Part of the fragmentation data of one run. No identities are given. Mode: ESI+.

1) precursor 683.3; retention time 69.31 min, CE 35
mz 597.3 abund 11 / mz 639.3 abund 100 / mz 664.5 abund 3 / mz 665.3 abund 2

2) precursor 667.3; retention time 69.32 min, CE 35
mz 287.1 abund 2 / mz 389.2 abund 3 / mz 581.4 abund 7 / mz 623.3 abund 100

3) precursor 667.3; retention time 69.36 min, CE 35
mz 287.0 abund 3 / mz 433.2 abund 3 / mz 451.1 abund 2 / mz 535.1 abund 3 / mz 581.3 abund 6 / mz 623.3 abund 100

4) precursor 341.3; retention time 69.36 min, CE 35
mz 307.2 abund 5 / mz 325.2 abund 100

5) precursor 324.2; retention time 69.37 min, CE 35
mz 151.0 abund 8 / mz 212.1 abund 3 / mz 268.2 abund 100 / mz 278.2 abund 15 / mz 306.2 abund 10

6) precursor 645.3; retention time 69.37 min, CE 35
mz 240.9 abund 22 / mz 270.8 abund 23 / mz 276.9 abund 34 / mz 299.1 abund 21 / mz 309.3 abund 35 / mz 345.0 abund 34 / mz 363.0 abund 35 / mz 397.1 abund 29
mz 424.7 abund 21 / mz 429.7 abund 28 / mz 439.3 abund 32 / mz 465.3 abund 37 / mz 479.1 abund 40 / mz 483.2 abund 92 / mz 506.7 abund 24 / mz 533.5 abund 29
mz 543.3 abund 38 / mz 581.8 abund 29 / mz 611.2 abund 38 / mz 626.1 abund 29 / mz 627.1 abund 100 / mz 628.0 abund 32

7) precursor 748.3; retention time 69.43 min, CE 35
mz 229.0 abund 9 / mz 309.2 abund 3 / mz 329.2 abund 2 / mz 355.1 abund 17 / mz 375.9 abund 5 / mz 417.2 abund 4 / mz 424.9 abund 5 / mz 453.1 abund 13
mz 549.1 abund 6 / mz 565.8 abund 3 / mz 590.3 abund 6 / mz 633.5 abund 17 / mz 634.1 abund 56 / mz 661.2 abund 12 / mz 685.6 abund 3 / mz 688.6 abund 3
mz 702.4 abund 4 / mz 712.2 abund 10 / mz 713.1 abund 3 / mz 729.1 abund 3 / mz 730.2 abund 100 / mz 731.2 abund 4

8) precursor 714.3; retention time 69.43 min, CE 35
mz 239.1 abund 2 / mz 240.1 abund 4 / mz 241.0 abund 56 / mz 268.1 abund 6 / mz 356.1 abund 6 / mz 357.2 abund 10 / mz 358.2 abund 4 / mz 359.3 abund 2
mz 384.3 abund 11 / mz 385.4 abund 19 / mz 386.2 abund 100 / mz 417.1 abund 3 / mz 418.1 abund 3 / mz 500.2 abund 3 / mz 504.3 abund 5 / mz 505.3 abund 5
mz 533.2 abund 2 / mz 667.3 abund 3 / mz 685.2 abund 4 / mz 695.7 abund 3

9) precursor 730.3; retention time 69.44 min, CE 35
mz 229.2 abund 100 / mz 319.2 abund 3 / mz 329.0 abund 9 / mz 376.2 abund 14 / mz 381.0 abund 3 / mz 384.0 abund 8 / mz 402.1 abund 7 / mz 447.1 abund 3
mz 448.3 abund 3 / mz 474.2 abund 7 / mz 502.3 abund 23 / mz 549.2 abund 28 / mz 590.2 abund 5 / mz 616.3 abund 4 / mz 633.4 abund 3 / mz 656.7 abund 3
mz 685.3 abund 4 / mz 694.3 abund 3 / mz 702.4 abund 12 / mz 711.2 abund 5 / mz 712.3 abund 30 / mz 713.4 abund 3

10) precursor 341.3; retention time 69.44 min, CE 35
mz 307.2 abund 3 / mz 325.2 abund 100

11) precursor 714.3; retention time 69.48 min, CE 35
mz 213.1 abund 3 / mz 239.0 abund 2 / mz 240.2 abund 8 / mz 241.1 abund 63 / mz 268.1 abund 9 / mz 340.2 abund 2 / mz 356.1 abund 4 / mz 357.3 abund 9
mz 358.3 abund 6 / mz 384.1 abund 13 / mz 385.3 abund 24 / mz 386.2 abund 100 / mz 417.2 abund 4 / mz 418.2 abund 3 / mz 504.1 abund 5 / mz 505.2 abund 5
mz 532.3 abund 2 / mz 533.3 abund 4 / mz 685.3 abund 5 / mz 686.3 abund 3

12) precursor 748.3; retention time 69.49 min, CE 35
mz 229.2 abund 8 / mz 257.1 abund 5 / mz 309.1 abund 3 / mz 329.4 abund 2 / mz 355.1 abund 20 / mz 376.1 abund 5 / mz 384.1 abund 6 / mz 417.4 abund 5
mz 453.1 abund 4 / mz 474.3 abund 4 / mz 500.2 abund 2 / mz 502.0 abund 2 / mz 549.2 abund 3 / mz 590.0 abund 4 / mz 634.1 abund 72 / mz 661.0 abund 13
mz 661.6 abund 3 / mz 702.0 abund 2 / mz 712.5 abund 6 / mz 713.4 abund 6 / mz 729.7 abund 7 / mz 730.4 abund 100

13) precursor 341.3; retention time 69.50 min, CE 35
mz 108.9 abund 3 / mz 121.0 abund 4 / mz 135.0 abund 5 / mz 146.9 abund 2 / mz 217.0 abund 2 / mz 245.2 abund 2 / mz 247.2 abund 6 / mz 305.2 abund 3
mz 323.2 abund 100

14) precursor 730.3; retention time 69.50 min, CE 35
mz 229.1 abund 100 / mz 230.8 abund 3 / mz 265.2 abund 3 / mz 293.2 abund 4 / mz 309.1 abund 4 / mz 320.9 abund 2 / mz 329.1 abund 6 / mz 376.1 abund 20
mz 384.3 abund 9 / mz 402.0 abund 9 / mz 429.2 abund 3 / mz 500.2 abund 5 / mz 502.2 abund 9 / mz 549.1 abund 38 / mz 590.2 abund 12 / mz 649.5 abund 4
mz 667.1 abund 3 / mz 685.3 abund 2 / mz 702.4 abund 16 / mz 711.7 abund 3 / mz 712.3 abund 22 / mz 713.2 abund 4

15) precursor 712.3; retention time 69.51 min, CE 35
mz 208.1 abund 2 / mz 211.1 abund 11 / mz 239.1 abund 22 / mz 266.2 abund 4 / mz 268.1 abund 5 / mz 270.2 abund 3 / mz 340.2 abund 9 / mz 356.1 abund 62
mz 358.2 abund 3 / mz 384.3 abund 100 / mz 400.2 abund 2 / mz 417.2 abund 33 / mz 503.2 abund 38 / mz 504.3 abund 4 / mz 513.2 abund 3 / mz 531.3 abund 11
mz 549.4 abund 17 / mz 609.5 abund 2 / mz 666.3 abund 4 / mz 684.3 abund 23 / mz 694.0 abund 10

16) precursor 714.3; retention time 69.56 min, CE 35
mz 210.9 abund 2 / mz 213.0 abund 2 / mz 240.1 abund 7 / mz 241.0 abund 54 / mz 268.1 abund 5 / mz 356.2 abund 4 / mz 357.2 abund 5 / mz 358.2 abund 5
mz 384.2 abund 10 / mz 385.4 abund 25 / mz 386.2 abund 100 / mz 417.3 abund 5 / mz 418.2 abund 4 / mz 456.2 abund 2 / mz 503.3 abund 2 / mz 504.2 abund 4
mz 505.3 abund 6 / mz 532.1 abund 2 / mz 685.3 abund 5

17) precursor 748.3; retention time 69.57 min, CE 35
mz 229.1 abund 6 / mz 256.9 abund 5 / mz 309.2 abund 3 / mz 329.3 abund 3 / mz 355.1 abund 20 / mz 376.2 abund 5 / mz 402.2 abund 3 / mz 425.2 abund 3
mz 453.1 abund 7 / mz 457.2 abund 5 / mz 474.1 abund 4 / mz 524.9 abund 3 / mz 549.3 abund 4 / mz 618.3 abund 3 / mz 626.5 abund 5 / mz 633.4 abund 8
mz 634.1 abund 82 / mz 661.1 abund 36 / mz 712.4 abund 6 / mz 713.4 abund 3 / mz 729.8 abund 15 / mz 730.4 abund 100

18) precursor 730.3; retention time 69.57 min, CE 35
mz 229.1 abund 100 / mz 265.1 abund 2 / mz 329.1 abund 4 / mz 355.1 abund 2 / mz 376.1 abund 18 / mz 381.1 abund 4 / mz 384.2 abund 9 / mz 406.9 abund 2
mz 417.2 abund 4 / mz 500.1 abund 5 / mz 502.4 abund 20 / mz 549.1 abund 26 / mz 590.3 abund 10 / mz 702.2 abund 13 / mz 711.7 abund 5 / mz 712.3 abund 24

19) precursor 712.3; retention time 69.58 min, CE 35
mz 211.0 abund 8 / mz 239.1 abund 21 / mz 266.0 abund 5 / mz 268.1 abund 4 / mz 340.1 abund 7 / mz 356.2 abund 63 / mz 358.2 abund 5 / mz 384.1 abund 100
mz 400.2 abund 2 / mz 417.2 abund 17 / mz 503.2 abund 30 / mz 531.2 abund 16 / mz 549.3 abund 12 / mz 666.2 abund 5 / mz 684.3 abund 20 / mz 694.3 abund 6

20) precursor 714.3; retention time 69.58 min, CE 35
mz 240.2 abund 3 / mz 241.1 abund 52 / mz 242.1 abund 11 / mz 268.1 abund 5 / mz 358.2 abund 3 / mz 384.2 abund 2 / mz 386.2 abund 100 / mz 387.2 abund 31
mz 418.1 abund 3 / mz 505.2 abund 4 / mz 506.4 abund 3 / mz 533.2 abund 4

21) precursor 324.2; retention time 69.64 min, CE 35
mz 212.1 abund 3 / mz 268.1 abund 100

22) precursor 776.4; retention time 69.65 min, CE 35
mz 241.1 abund 71 / mz 271.2 abund 98 / mz 281.0 abund 35 / mz 309.1 abund 81 / mz 341.0 abund 28 / mz 361.8 abund 38 / mz 389.2 abund 62 / mz 390.1 abund 41
mz 435.4 abund 34 / mz 464.2 abund 42 / mz 515.1 abund 30 / mz 549.4 abund 30 / mz 551.5 abund 39 / mz 573.2 abund 27 / mz 596.5 abund 53 / mz 659.3 abund 41
mz 730.6 abund 30 / mz 740.3 abund 53 / mz 749.5 abund 44 / mz 753.1 abund 94 / mz 758.2 abund 35 / mz 759.2 abund 100

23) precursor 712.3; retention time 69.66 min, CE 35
mz 211.0 abund 9 / mz 239.1 abund 11 / mz 266.1 abund 6 / mz 268.0 abund 5 / mz 312.5 abund 2 / mz 340.0 abund 5 / mz 356.1 abund 34 / mz 358.4 abund 5
mz 362.3 abund 2 / mz 384.2 abund 100 / mz 400.3 abund 2 / mz 417.2 abund 19 / mz 503.1 abund 32 / mz 531.4 abund 6 / mz 549.2 abund 14 / mz 666.3 abund 5
mz 684.3 abund 13 / mz 693.3 abund 3 / mz 694.2 abund 6

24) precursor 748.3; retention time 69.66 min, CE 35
mz 309.3 abund 11 / mz 355.0 abund 27 / mz 356.1 abund 11 / mz 377.0 abund 5 / mz 385.2 abund 7 / mz 453.1 abund 6 / mz 454.0 abund 8 / mz 490.3 abund 9
mz 503.2 abund 6 / mz 617.2 abund 6 / mz 634.1 abund 62 / mz 635.2 abund 63 / mz 661.0 abund 10 / mz 662.3 abund 14 / mz 667.6 abund 10 / mz 670.3 abund 5
mz 685.7 abund 6 / mz 705.2 abund 8 / mz 713.2 abund 13 / mz 714.1 abund 7 / mz 730.2 abund 84 / mz 731.3 abund 100

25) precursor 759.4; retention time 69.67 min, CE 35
mz 329.4 abund 16 / mz 355.1 abund 25 / mz 396.3 abund 13 / mz 411.5 abund 14 / mz 423.5 abund 21 / mz 479.3 abund 35 / mz 516.3 abund 20 / mz 525.5 abund 18
mz 545.3 abund 18 / mz 578.9 abund 19 / mz 581.1 abund 25 / mz 587.7 abund 100 / mz 588.5 abund 23 / mz 637.2 abund 16 / mz 639.3 abund 15 / mz 658.4 abund 14
mz 661.7 abund 14 / mz 691.3 abund 41 / mz 694.5 abund 52 / mz 724.6 abund 27 / mz 741.0 abund 19 / mz 742.1 abund 21

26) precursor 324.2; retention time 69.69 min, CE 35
mz 212.0 abund 4 / mz 268.1 abund 100

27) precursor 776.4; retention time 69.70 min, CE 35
mz 236.9 abund 13 / mz 309.0 abund 39 / mz 329.1 abund 16 / mz 491.3 abund 18 / mz 539.4 abund 29 / mz 595.8 abund 18 / mz 596.9 abund 24 / mz 613.6 abund 30
mz 651.3 abund 14 / mz 685.7 abund 14 / mz 698.4 abund 30 / mz 713.3 abund 18 / mz 719.3 abund 100 / mz 726.0 abund 89 / mz 730.1 abund 38 / mz 732.4 abund 15
mz 734.9 abund 36 / mz 740.3 abund 15 / mz 757.9 abund 65 / mz 758.6 abund 30 / mz 759.3 abund 21 / mz 776.5 abund 16

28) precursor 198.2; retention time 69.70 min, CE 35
mz 68.9 abund 51 / mz 70.9 abund 17 / mz 71.9 abund 18 / mz 78.8 abund 16 / mz 80.9 abund 70 / mz 82.9 abund 87 / mz 85.9 abund 20 / mz 92.9 abund 51
mz 94.9 abund 57 / mz 97.0 abund 100 / mz 99.8 abund 26 / mz 106.9 abund 64 / mz 110.9 abund 36 / mz 114.0 abund 29 / mz 121.0 abund 68 / mz 125.0 abund 23
mz 128.1 abund 27 / mz 134.9 abund 23 / mz 138.0 abund 15 / mz 156.1 abund 15 / mz 163.1 abund 20 / mz 180.1 abund 32

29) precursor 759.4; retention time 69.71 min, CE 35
mz 255.2 abund 33 / mz 265.2 abund 27 / mz 430.2 abund 24 / mz 432.8 abund 29 / mz 453.3 abund 53 / mz 471.1 abund 28 / mz 499.3 abund 28 / mz 522.6 abund 36
mz 553.1 abund 35 / mz 569.5 abund 42 / mz 587.2 abund 30 / mz 587.8 abund 29 / mz 589.0 abund 92 / mz 601.6 abund 27 / mz 609.3 abund 37 / mz 629.1 abund 34
mz 633.4 abund 33 / mz 643.1 abund 33 / mz 666.6 abund 48 / mz 713.0 abund 33 / mz 739.9 abund 85 / mz 741.4 abund 100

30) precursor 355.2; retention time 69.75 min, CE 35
mz 211.2 abund 3 / mz 239.1 abund 2 / mz 243.1 abund 5 / mz 261.2 abund 2 / mz 267.2 abund 2 / mz 295.1 abund 2 / mz 309.3 abund 2 / mz 313.8 abund 19
mz 319.1 abund 4 / mz 327.2 abund 3 / mz 331.6 abund 6 / mz 337.3 abund 100

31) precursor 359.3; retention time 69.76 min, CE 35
mz 108.9 abund 2 / mz 120.8 abund 4 / mz 203.1 abund 2 / mz 247.2 abund 2 / mz 251.2 abund 12 / mz 255.0 abund 2 / mz 257.3 abund 3 / mz 261.4 abund 2
mz 265.3 abund 5 / mz 267.5 abund 3 / mz 269.0 abund 4 / mz 275.4 abund 3 / mz 295.2 abund 2 / mz 298.9 abund 2 / mz 323.4 abund 10 / mz 327.2 abund 3
mz 331.6 abund 4 / mz 341.2 abund 100 / mz 343.2 abund 2 / mz 359.2 abund 3

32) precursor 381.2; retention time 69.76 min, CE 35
mz 267.1 abund 3 / mz 291.9 abund 2 / mz 308.3 abund 9 / mz 323.0 abund 4 / mz 339.9 abund 2 / mz 345.4 abund 4 / mz 363.3 abund 100 / mz 364.2 abund 4

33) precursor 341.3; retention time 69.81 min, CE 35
mz 247.2 abund 2 / mz 307.2 abund 5 / mz 325.2 abund 100

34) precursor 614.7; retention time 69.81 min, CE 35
mz 276.0 abund 16 / mz 336.5 abund 14 / mz 366.4 abund 12 / mz 435.0 abund 12 / mz 439.4 abund 17 / mz 451.1 abund 12 / mz 452.2 abund 12 / mz 455.2 abund 16
mz 467.2 abund 16 / mz 484.1 abund 12 / mz 506.9 abund 11 / mz 539.1 abund 12 / mz 552.5 abund 15 / mz 554.8 abund 19 / mz 570.5 abund 49 / mz 578.2 abund 25
mz 579.1 abund 19 / mz 582.3 abund 12 / mz 585.9 abund 18 / mz 596.3 abund 100 / mz 597.2 abund 63 / mz 597.8 abund 15

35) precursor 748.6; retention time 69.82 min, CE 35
mz 265.2 abund 11 / mz 355.0 abund 22 / mz 384.2 abund 9 / mz 439.2 abund 8 / mz 447.2 abund 9 / mz 478.2 abund 23 / mz 501.2 abund 8 / mz 502.2 abund 9
mz 510.2 abund 8 / mz 549.5 abund 7 / mz 550.4 abund 10 / mz 590.3 abund 11 / mz 634.1 abund 75 / mz 635.1 abund 10 / mz 638.3 abund 7 / mz 660.1 abund 7
mz 661.4 abund 11 / mz 706.8 abund 11 / mz 712.2 abund 18 / mz 716.3 abund 38 / mz 730.1 abund 100 / mz 735.0 abund 14

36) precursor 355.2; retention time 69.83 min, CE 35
mz 267.0 abund 3 / mz 309.1 abund 4 / mz 312.8 abund 3 / mz 313.8 abund 19 / mz 319.2 abund 5 / mz 327.1 abund 3 / mz 331.5 abund 3 / mz 337.3 abund 100

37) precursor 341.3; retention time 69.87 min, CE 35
mz 307.3 abund 4 / mz 325.2 abund 100

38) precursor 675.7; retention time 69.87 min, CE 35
mz 282.2 abund 21 / mz 367.0 abund 13 / mz 402.5 abund 11 / mz 440.7 abund 14 / mz 441.4 abund 21 / mz 445.0 abund 19 / mz 471.6 abund 10 / mz 515.2 abund 11
mz 544.3 abund 17 / mz 550.4 abund 26 / mz 565.9 abund 14 / mz 576.5 abund 13 / mz 582.2 abund 21 / mz 587.7 abund 31 / mz 615.5 abund 17 / mz 635.9 abund 22
mz 638.9 abund 12 / mz 643.2 abund 9 / mz 647.4 abund 13 / mz 648.6 abund 44 / mz 657.1 abund 100 / mz 658.2 abund 24

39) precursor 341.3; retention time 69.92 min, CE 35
mz 307.2 abund 5 / mz 325.2 abund 100

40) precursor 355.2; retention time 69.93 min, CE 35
mz 243.1 abund 3 / mz 261.1 abund 2 / mz 267.0 abund 3 / mz 309.3 abund 2 / mz 313.8 abund 20 / mz 319.4 abund 4 / mz 327.3 abund 3 / mz 331.3 abund 2
mz 337.3 abund 100

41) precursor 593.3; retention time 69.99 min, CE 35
mz 212.1 abund 17 / mz 239.1 abund 15 / mz 241.2 abund 15 / mz 283.4 abund 30 / mz 301.1 abund 21 / mz 309.3 abund 43 / mz 365.0 abund 20 / mz 393.2 abund 17
mz 395.3 abund 38 / mz 413.1 abund 61 / mz 429.4 abund 50 / mz 431.2 abund 46 / mz 512.5 abund 21 / mz 513.4 abund 22 / mz 519.3 abund 16 / mz 535.5 abund 16
mz 539.2 abund 20 / mz 547.0 abund 17 / mz 548.1 abund 14 / mz 557.3 abund 43 / mz 575.3 abund 100 / mz 578.7 abund 30

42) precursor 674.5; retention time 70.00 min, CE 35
mz 310.2 abund 24 / mz 385.3 abund 36 / mz 400.5 abund 22 / mz 408.9 abund 25 / mz 420.5 abund 21 / mz 425.2 abund 26 / mz 433.3 abund 26 / mz 486.2 abund 27
mz 520.0 abund 34 / mz 551.5 abund 23 / mz 567.4 abund 25 / mz 574.7 abund 24 / mz 577.6 abund 100 / mz 596.2 abund 26 / mz 610.7 abund 23 / mz 612.1 abund 34
mz 638.3 abund 29 / mz 642.4 abund 27 / mz 646.7 abund 49 / mz 656.1 abund 98 / mz 656.9 abund 32 / mz 657.6 abund 36

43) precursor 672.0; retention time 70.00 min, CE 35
mz 205.1 abund 26 / mz 219.0 abund 29 / mz 237.1 abund 38 / mz 313.0 abund 32 / mz 314.4 abund 30 / mz 353.2 abund 59 / mz 405.2 abund 83 / mz 413.2 abund 30
mz 421.5 abund 54 / mz 461.6 abund 33 / mz 489.3 abund 55 / mz 493.6 abund 45 / mz 522.3 abund 22 / mz 539.2 abund 42 / mz 567.2 abund 100 / mz 594.0 abund 36
mz 626.2 abund 25 / mz 627.4 abund 26 / mz 631.0 abund 28 / mz 637.3 abund 24 / mz 653.2 abund 51 / mz 672.0 abund 42

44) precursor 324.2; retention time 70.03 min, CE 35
mz 212.1 abund 4 / mz 268.1 abund 100

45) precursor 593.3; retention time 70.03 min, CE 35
mz 239.3 abund 12 / mz 246.9 abund 14 / mz 255.2 abund 13 / mz 259.2 abund 12 / mz 267.4 abund 14 / mz 283.3 abund 21 / mz 309.2 abund 12 / mz 353.2 abund 13
mz 357.5 abund 15 / mz 367.2 abund 19 / mz 369.4 abund 15 / mz 395.3 abund 100 / mz 403.1 abund 22 / mz 413.2 abund 23 / mz 431.1 abund 41 / mz 451.5 abund 15
mz 505.3 abund 13 / mz 521.3 abund 13 / mz 530.2 abund 16 / mz 549.2 abund 27 / mz 575.0 abund 49 / mz 583.8 abund 18

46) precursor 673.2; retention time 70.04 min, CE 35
mz 206.9 abund 22 / mz 228.5 abund 21 / mz 353.0 abund 19 / mz 411.1 abund 46 / mz 422.4 abund 24 / mz 459.4 abund 15 / mz 483.3 abund 23 / mz 521.3 abund 23
mz 525.4 abund 29 / mz 547.4 abund 18 / mz 564.9 abund 15 / mz 575.8 abund 16 / mz 600.1 abund 17 / mz 614.3 abund 21 / mz 617.0 abund 24 / mz 626.6 abund 14
mz 630.5 abund 25 / mz 637.6 abund 17 / mz 643.2 abund 17 / mz 654.8 abund 64 / mz 655.4 abund 100 / mz 663.8 abund 33

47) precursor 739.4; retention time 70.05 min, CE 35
mz 282.6 abund 32 / mz 309.5 abund 37 / mz 325.3 abund 48 / mz 339.3 abund 90 / mz 351.1 abund 43 / mz 365.2 abund 81 / mz 377.1 abund 37 / mz 413.0 abund 55
mz 417.6 abund 31 / mz 506.6 abund 26 / mz 517.5 abund 34 / mz 551.4 abund 30 / mz 640.4 abund 25 / mz 641.5 abund 43 / mz 678.4 abund 26 / mz 684.2 abund 59
mz 695.3 abund 100 / mz 696.4 abund 34 / mz 720.2 abund 25 / mz 721.3 abund 67 / mz 722.1 abund 65 / mz 724.4 abund 56

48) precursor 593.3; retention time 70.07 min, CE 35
mz 185.2 abund 16 / mz 255.3 abund 12 / mz 263.3 abund 14 / mz 267.2 abund 20 / mz 279.1 abund 11 / mz 285.0 abund 16 / mz 309.4 abund 25 / mz 310.3 abund 18
mz 323.4 abund 20 / mz 351.4 abund 13 / mz 377.3 abund 30 / mz 395.3 abund 74 / mz 413.4 abund 44 / mz 431.1 abund 54 / mz 443.2 abund 14 / mz 445.2 abund 13
mz 447.3 abund 29 / mz 514.6 abund 11 / mz 554.6 abund 15 / mz 557.3 abund 29 / mz 565.9 abund 13 / mz 575.3 abund 100

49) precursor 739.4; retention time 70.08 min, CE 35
mz 253.2 abund 20 / mz 299.1 abund 39 / mz 316.2 abund 20 / mz 349.0 abund 19 / mz 363.2 abund 22 / mz 377.6 abund 23 / mz 393.1 abund 39 / mz 429.4 abund 19
mz 431.1 abund 21 / mz 473.5 abund 20 / mz 485.3 abund 20 / mz 557.3 abund 45 / mz 559.3 abund 54 / mz 566.2 abund 28 / mz 609.5 abund 21 / mz 625.6 abund 33
mz 648.8 abund 20 / mz 695.4 abund 30 / mz 696.7 abund 21 / mz 701.1 abund 29 / mz 710.3 abund 22 / mz 721.3 abund 100

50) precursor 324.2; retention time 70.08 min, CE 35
mz 212.1 abund 3 / mz 268.1 abund 100

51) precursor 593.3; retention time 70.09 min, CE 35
mz 220.4 abund 11 / mz 230.2 abund 11 / mz 303.4 abund 12 / mz 340.4 abund 25 / mz 350.3 abund 30 / mz 358.0 abund 18 / mz 366.9 abund 17 / mz 368.7 abund 18
mz 396.3 abund 15 / mz 414.2 abund 16 / mz 416.2 abund 11 / mz 430.9 abund 28 / mz 432.1 abund 46 / mz 439.2 abund 12 / mz 443.0 abund 13 / mz 448.5 abund 13
mz 455.1 abund 12 / mz 529.3 abund 10 / mz 555.1 abund 19 / mz 558.3 abund 49 / mz 576.3 abund 100 / mz 577.3 abund 26

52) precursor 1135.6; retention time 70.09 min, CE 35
mz 437.2 abund 100 / mz 731.5 abund 43 / mz 954.6 abund 55 / mz 965.3 abund 49 / mz 972.3 abund 68 / mz 987.0 abund 47 / mz 1075.6 abund 52

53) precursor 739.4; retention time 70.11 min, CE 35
mz 309.4 abund 14 / mz 314.4 abund 13 / mz 369.1 abund 14 / mz 407.2 abund 32 / mz 417.2 abund 15 / mz 429.4 abund 15 / mz 517.0 abund 17 / mz 523.1 abund 15
mz 534.8 abund 25 / mz 541.0 abund 27 / mz 566.4 abund 14 / mz 577.3 abund 49 / mz 579.6 abund 15 / mz 591.2 abund 14 / mz 609.3 abund 30 / mz 614.6 abund 15
mz 624.6 abund 14 / mz 641.5 abund 15 / mz 681.6 abund 25 / mz 707.5 abund 18 / mz 709.2 abund 29 / mz 721.5 abund 100

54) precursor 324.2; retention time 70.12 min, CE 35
mz 212.1 abund 3 / mz 268.1 abund 100

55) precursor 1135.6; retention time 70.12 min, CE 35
mz 408.8 abund 53 / mz 603.2 abund 40 / mz 629.0 abund 67 / mz 793.5 abund 58 / mz 846.5 abund 96 / mz 955.7 abund 100 / mz 979.9 abund 83 / mz 989.8 abund 53

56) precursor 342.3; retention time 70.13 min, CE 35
mz 160.9 abund 2 / mz 248.3 abund 2 / mz 268.2 abund 3 / mz 280.2 abund 14 / mz 296.4 abund 3 / mz 298.2 abund 42 / mz 300.4 abund 2 / mz 306.3 abund 5
mz 324.2 abund 100 / mz 325.3 abund 2 / mz 327.1 abund 2

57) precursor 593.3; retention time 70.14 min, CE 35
mz 203.0 abund 27 / mz 308.1 abund 24 / mz 309.6 abund 25 / mz 312.8 abund 33 / mz 366.2 abund 26 / mz 368.3 abund 33 / mz 377.3 abund 23 / mz 378.3 abund 34
mz 396.3 abund 84 / mz 401.4 abund 27 / mz 414.4 abund 37 / mz 431.2 abund 29 / mz 432.2 abund 22 / mz 436.4 abund 33 / mz 464.4 abund 22 / mz 494.0 abund 21
mz 514.5 abund 21 / mz 550.3 abund 22 / mz 555.9 abund 21 / mz 558.2 abund 27 / mz 576.1 abund 100 / mz 577.4 abund 55

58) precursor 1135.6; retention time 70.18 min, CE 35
mz 613.9 abund 21 / mz 773.6 abund 100 / mz 793.3 abund 18 / mz 811.7 abund 26 / mz 816.5 abund 26 / mz 1034.3 abund 36

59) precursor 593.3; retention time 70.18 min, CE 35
mz 173.1 abund 22 / mz 223.2 abund 23 / mz 253.4 abund 32 / mz 290.4 abund 39 / mz 300.8 abund 19 / mz 350.4 abund 39 / mz 363.2 abund 24 / mz 364.4 abund 29
mz 368.3 abund 41 / mz 378.3 abund 49 / mz 396.3 abund 79 / mz 399.6 abund 22 / mz 412.4 abund 36 / mz 414.4 abund 51 / mz 421.8 abund 35 / mz 430.1 abund 22
mz 432.3 abund 47 / mz 447.3 abund 28 / mz 548.4 abund 28 / mz 558.4 abund 73 / mz 576.4 abund 100 / mz 587.1 abund 26

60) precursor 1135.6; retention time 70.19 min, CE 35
mz 381.3 abund 25 / mz 477.5 abund 25 / mz 833.3 abund 81 / mz 1020.7 abund 31 / mz 1050.2 abund 100 / mz 1075.6 abund 19 / mz 1120.0 abund 48

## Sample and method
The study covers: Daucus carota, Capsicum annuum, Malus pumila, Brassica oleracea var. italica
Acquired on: LTQ-FT (Thermo Fisher Scientific)
Run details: tissue: fruit; organism: Capsicum annuum; isolate: KDRI2022_SE62_KP008
Data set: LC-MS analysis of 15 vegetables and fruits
